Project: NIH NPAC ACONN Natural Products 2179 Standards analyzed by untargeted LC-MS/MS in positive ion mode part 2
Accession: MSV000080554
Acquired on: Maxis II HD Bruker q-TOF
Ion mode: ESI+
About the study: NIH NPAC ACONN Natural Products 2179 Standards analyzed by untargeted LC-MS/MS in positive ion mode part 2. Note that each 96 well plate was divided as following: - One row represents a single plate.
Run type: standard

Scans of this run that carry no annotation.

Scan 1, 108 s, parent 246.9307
peak_mz|Relative intensity %
90.9031|26
143.0114|48
143.9850|40
153.8933|25
159.0079|100
168.9194|26
168.9913|36
171.9062|50
186.9278|65
187.0039|52

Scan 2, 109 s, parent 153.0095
peak_mz|Relative intensity %
78.9963|51
97.0073|100
101.0146|32
104.9955|29
110.0186|31
118.0166|33
123.0093|42
132.0150|17
141.0166|46
141.9870|20

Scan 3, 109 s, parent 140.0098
peak_mz|Relative intensity %
78.9955|70
80.9911|18
88.0006|12
90.9793|12
97.0072|100
99.0033|56
101.9934|11
115.0190|12
117.0158|13
125.9808|12

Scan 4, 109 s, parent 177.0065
peak_mz|Relative intensity %
86.0023|34
86.9941|19
91.0549|9
95.0095|100
96.0066|28
97.0059|17
104.0141|52
105.0115|14
116.0078|10
147.0064|10

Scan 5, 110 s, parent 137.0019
peak_mz|Relative intensity %
76.9981|6
77.9874|21
86.0024|33
86.9922|65
95.0091|100
95.9987|53
97.0013|8
104.0138|54
105.0150|8
116.0056|8

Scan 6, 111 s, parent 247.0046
peak_mz|Relative intensity %
125.0014|23
143.0118|57
143.9834|27
153.8941|38
159.0072|100
168.9173|34
168.9902|31
171.9054|44
186.9273|49
187.0015|57

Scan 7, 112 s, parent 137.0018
peak_mz|Relative intensity %
77.9848|27
86.0018|23
86.9925|94
95.0086|100
95.9984|65
97.0012|13
99.0027|7
104.0139|48
116.0086|6
125.0108|6

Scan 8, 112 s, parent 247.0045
peak_mz|Relative intensity %
125.0016|29
143.0111|32
143.9831|37
153.8961|41
159.0072|100
168.9174|39
168.9926|42
171.9042|60
186.9281|72
187.0014|82

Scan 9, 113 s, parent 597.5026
peak_mz|Relative intensity %
136.9747|15
154.9756|15
170.9560|21
423.9524|14
442.9973|14
451.4859|18
498.4883|22
519.4902|42
528.4902|100
537.5021|17

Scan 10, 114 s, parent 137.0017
peak_mz|Relative intensity %
77.9889|22
86.0031|14
86.9913|73
87.9256|9
95.0097|100
95.9987|62
104.0134|38
108.9619|8
116.0030|15
120.9663|7

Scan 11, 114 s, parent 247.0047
peak_mz|Relative intensity %
125.0020|29
143.0129|36
143.9828|40
159.0070|94
168.9170|32
168.9913|53
171.9040|35
186.9285|100
187.0028|68
189.9162|32

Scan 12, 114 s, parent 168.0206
peak_mz|Relative intensity %
92.9929|20
100.0005|71
100.9899|30
101.0085|34
101.9985|79
108.0168|100
109.0097|51
111.0029|41
120.9782|18
138.9869|18

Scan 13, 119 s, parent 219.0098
peak_mz|Relative intensity %
125.9753|6
138.0403|5
140.9967|21
143.9836|53
144.9756|8
158.9541|18
159.0074|100
160.0097|4
161.0006|4
219.0089|16

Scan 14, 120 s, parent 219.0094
peak_mz|Relative intensity %
107.9515|6
140.9969|17
143.9298|17
143.9827|50
150.9436|9
158.9553|16
159.0066|100
161.0024|6
161.9463|6
219.0134|15

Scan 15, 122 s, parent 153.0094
peak_mz|Relative intensity %
78.9969|45
97.0071|100
101.0127|39
108.9885|57
118.0170|37
123.0086|46
125.0026|29
139.0018|33
140.9809|61
141.0163|43

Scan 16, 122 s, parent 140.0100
peak_mz|Relative intensity %
78.9600|11
78.9800|12
78.9964|60
97.0047|29
99.0042|100
110.0100|16
117.0134|19
119.0162|19
122.9749|19
127.9546|16

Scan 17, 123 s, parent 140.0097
peak_mz|Relative intensity %
76.9642|26
78.9959|23
97.0075|88
99.0020|100
108.9914|21
119.0132|28
124.9652|40
125.0044|41
127.0040|25
131.9987|25

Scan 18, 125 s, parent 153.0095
peak_mz|Relative intensity %
78.9957|64
97.0074|100
101.0143|33
104.9952|18
109.0105|26
110.0202|27
118.0169|45
123.0077|17
140.9794|20
141.9894|20

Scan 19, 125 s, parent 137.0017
peak_mz|Relative intensity %
76.9972|9
77.9876|37
86.0025|59
86.9920|70
87.9969|8
95.0092|100
95.9987|66
104.0133|33
108.0099|8
116.0055|18

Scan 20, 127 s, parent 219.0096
peak_mz|Relative intensity %
97.0086|6
101.9901|6
125.9697|8
140.9965|20
143.9841|72
152.9654|8
158.9571|18
159.0065|100
161.0038|7
219.0100|18

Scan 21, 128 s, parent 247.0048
peak_mz|Relative intensity %
125.0010|36
140.9958|23
143.0139|34
153.8956|33
159.0065|100
168.9180|36
168.9911|29
171.9043|42
186.9289|75
187.0020|51

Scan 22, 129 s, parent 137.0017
peak_mz|Relative intensity %
77.9868|18
78.9894|4
86.0041|8
86.9927|65
95.0096|100
95.9987|61
97.0057|5
104.0130|50
116.0073|16
125.0109|10

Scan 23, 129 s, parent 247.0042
peak_mz|Relative intensity %
90.9034|35
143.0118|56
143.9835|29
153.8951|36
159.0069|100
168.9196|39
168.9924|38
171.9042|56
186.9284|75
187.0013|57

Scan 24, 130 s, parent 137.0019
peak_mz|Relative intensity %
77.9868|11
86.0019|18
86.9924|74
87.9976|12
95.0091|100
95.9979|57
97.0037|11
104.0148|54
116.0060|25
125.0120|19

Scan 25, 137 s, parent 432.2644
peak_mz|Relative intensity %
134.0965|49
144.0733|11
156.0785|20
168.0806|12
170.0958|12
317.1755|17
329.1697|18
349.1836|15
361.1929|19
432.2708|100

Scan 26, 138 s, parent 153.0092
peak_mz|Relative intensity %
78.9965|33
97.0079|100
106.9724|11
108.9861|12
109.0117|14
118.0167|11
123.0071|13
132.0134|16
140.9804|13
141.0180|16

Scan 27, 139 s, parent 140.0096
peak_mz|Relative intensity %
87.9972|7
90.9777|12
97.0079|100
98.9735|7
99.0012|43
106.9553|6
117.0145|14
119.0153|16
122.9748|10
124.9665|21

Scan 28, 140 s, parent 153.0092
peak_mz|Relative intensity %
78.9962|56
97.0075|100
101.0151|27
104.9929|25
109.0110|31
110.0201|65
118.0193|27
123.0071|25
140.9804|30
141.0181|36

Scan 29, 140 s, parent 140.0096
peak_mz|Relative intensity %
76.9591|10
78.9935|16
80.9916|30
97.0073|100
99.0051|53
106.9581|14
114.9966|10
124.9614|35
124.9994|10
140.0119|10

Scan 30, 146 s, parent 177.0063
peak_mz|Relative intensity %
86.0034|29
86.9956|18
95.0087|100
96.0064|37
104.0138|42
116.0061|18
117.0033|12
125.0107|12
146.0080|9
147.0054|12

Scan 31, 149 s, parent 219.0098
peak_mz|Relative intensity %
122.9857|9
141.0002|11
143.9833|23
150.9536|6
158.9513|18
158.9836|5
159.0068|100
178.9524|7
203.9312|4

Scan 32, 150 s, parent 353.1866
peak_mz|Relative intensity %
108.0809|11
122.0952|7
154.0673|8
158.0609|6
184.0750|6
186.0553|10
214.0882|11
252.0995|5
321.1578|8
353.1877|100

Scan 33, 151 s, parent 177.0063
peak_mz|Relative intensity %
86.0028|36
86.9967|20
95.0094|100
96.0030|40
97.0050|11
104.0144|60
105.0126|22
116.0056|18
117.0029|14
125.0113|12

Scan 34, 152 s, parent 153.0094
peak_mz|Relative intensity %
78.9958|81
97.0077|100
108.9901|18
110.0197|20
118.0162|20
120.9905|18
123.0042|32
138.9988|18
140.9802|30
141.0181|28

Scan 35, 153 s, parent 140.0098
peak_mz|Relative intensity %
78.9971|41
79.0145|29
80.9947|15
89.9903|17
97.0079|100
99.0049|99
109.9769|16
110.0102|21
122.9709|16
124.9652|32

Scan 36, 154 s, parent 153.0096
peak_mz|Relative intensity %
78.9965|45
97.0078|100
100.9981|19
101.0116|18
104.9971|14
110.0190|51
118.0186|11
123.0076|16
140.9772|17
141.0176|27

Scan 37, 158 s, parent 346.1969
peak_mz|Relative intensity %
130.0628|67
168.0817|46
180.0760|41
205.0898|36
206.0900|52
306.6675|32
322.6791|78
323.1371|35
323.1854|100
346.2012|35

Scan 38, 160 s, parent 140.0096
peak_mz|Relative intensity %
78.9588|27
79.0150|27
97.0093|100
99.0026|97
101.9940|31
110.0100|15
118.1393|17
122.9705|32
124.9658|29
125.0018|30

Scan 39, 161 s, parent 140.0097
peak_mz|Relative intensity %
78.9988|54
80.9908|29
97.0079|100
99.0034|90
104.9968|23
107.9477|18
107.9637|22
110.0112|28
124.9641|88
125.9719|22

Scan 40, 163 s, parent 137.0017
peak_mz|Relative intensity %
77.9871|20
86.0043|6
86.9934|47
87.9290|7
95.0084|100
95.9973|49
97.0072|6
104.0136|28
116.0055|15
125.0129|10

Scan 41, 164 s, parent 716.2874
peak_mz|Relative intensity %
79.0211|28
129.0562|19
200.9840|22
234.9892|56
277.0000|45
300.9989|40
377.0374|17
379.0390|31
525.0912|100
659.3286|25

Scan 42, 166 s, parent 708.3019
peak_mz|Relative intensity %
85.0299|18
201.0084|12
237.0295|20
255.0357|13
403.1173|22
425.0995|49
482.2402|37
630.2937|100
630.7993|53
631.2963|17

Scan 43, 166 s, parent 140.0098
peak_mz|Relative intensity %
78.9974|47
80.9948|27
97.0067|100
99.0048|79
100.9840|15
100.9997|10
109.9658|10
118.9929|11
124.9664|41
132.9709|13

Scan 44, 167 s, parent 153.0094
peak_mz|Relative intensity %
74.9304|35
78.9939|50
97.0091|100
101.0144|61
110.0188|34
122.9670|39
123.0073|35
132.0114|48
140.9809|55
141.0156|82

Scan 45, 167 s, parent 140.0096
peak_mz|Relative intensity %
78.9956|76
80.9915|23
82.9861|22
88.9935|18
97.0057|89
99.0033|100
117.0139|29
124.9652|65
126.9811|25
131.9958|30

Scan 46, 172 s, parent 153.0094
peak_mz|Relative intensity %
78.9949|34
88.9925|32
90.9798|30
97.0087|100
104.9943|45
110.0192|62
118.9567|18
131.0053|18
140.9780|35
141.0108|21

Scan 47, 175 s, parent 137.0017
peak_mz|Relative intensity %
76.9992|6
77.9867|15
86.0045|18
86.9922|100
95.0090|94
95.9985|68
99.0036|6
104.0129|23
116.0063|19
125.0096|10

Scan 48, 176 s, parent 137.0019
peak_mz|Relative intensity %
76.9985|6
77.9870|15
86.0042|37
86.9927|60
87.9990|4
95.0090|100
95.9988|72
99.0019|5
104.0137|40
125.0107|6

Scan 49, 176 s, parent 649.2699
peak_mz|Relative intensity %
161.1413|19
201.1628|20
219.0237|33
237.0286|53
247.1704|22
279.0445|100
481.0867|29
490.7320|19
541.0968|44
542.1138|26

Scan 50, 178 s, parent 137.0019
peak_mz|Relative intensity %
76.9967|9
77.9870|20
86.0043|15
86.9931|90
87.9918|10
95.0091|100
95.9982|92
104.0142|42
116.0074|20
125.0139|9

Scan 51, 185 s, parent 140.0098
peak_mz|Relative intensity %
78.9904|21
80.9938|38
97.0083|100
99.0019|33
109.9749|13
119.0105|15
122.9753|16
124.9493|17
124.9660|28
134.9584|16

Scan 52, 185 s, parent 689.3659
peak_mz|Relative intensity %
180.1021|11
220.1130|12
235.0911|8
248.1075|9
280.1344|17
311.1760|10
365.1874|17
626.3050|8
658.3306|15
689.3726|100

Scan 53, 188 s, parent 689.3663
peak_mz|Relative intensity %
130.0658|14
180.1025|16
220.1111|10
248.1080|11
280.1346|25
311.1774|11
365.1875|27
658.3304|20
659.3392|11
689.3746|100

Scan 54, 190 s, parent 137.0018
peak_mz|Relative intensity %
77.9878|14
86.0021|30
86.9931|55
95.0088|94
95.9987|100
97.0047|4
99.0074|5
104.0142|40
116.0066|6
125.0114|10

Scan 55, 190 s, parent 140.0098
peak_mz|Relative intensity %
78.9953|16
79.0122|21
80.9877|15
90.9865|22
97.0098|36
99.0022|100
106.9526|14
110.0086|18
115.0153|17
124.9610|23

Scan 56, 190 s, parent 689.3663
peak_mz|Relative intensity %
180.1013|5
220.1100|4
280.1356|4
352.2159|3
365.2210|27
366.2191|6
644.3516|3
645.3667|3
646.3292|4
689.3704|100

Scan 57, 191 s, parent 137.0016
peak_mz|Relative intensity %
76.9975|7
77.9877|45
86.0032|41
86.9928|69
87.9971|11
95.0083|100
95.9980|49
97.0039|16
104.0130|38
116.0040|9

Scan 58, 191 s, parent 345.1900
peak_mz|Relative intensity %
117.0685|33
130.0659|100
156.0800|52
167.0730|34
180.0817|30
182.0968|39
194.0978|46
204.0773|47
307.1794|44
315.1798|29

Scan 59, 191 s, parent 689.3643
peak_mz|Relative intensity %
338.2048|5
365.2222|30
366.2267|8
433.2839|7
586.3559|4
629.3477|10
630.3399|9
644.3394|7
645.3594|7
689.3743|100

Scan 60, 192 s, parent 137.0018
peak_mz|Relative intensity %
77.9873|25
86.0022|27
86.9924|75
87.9991|6
95.0084|100
95.9990|76
96.9988|9
104.0153|38
116.0070|8
125.0112|7
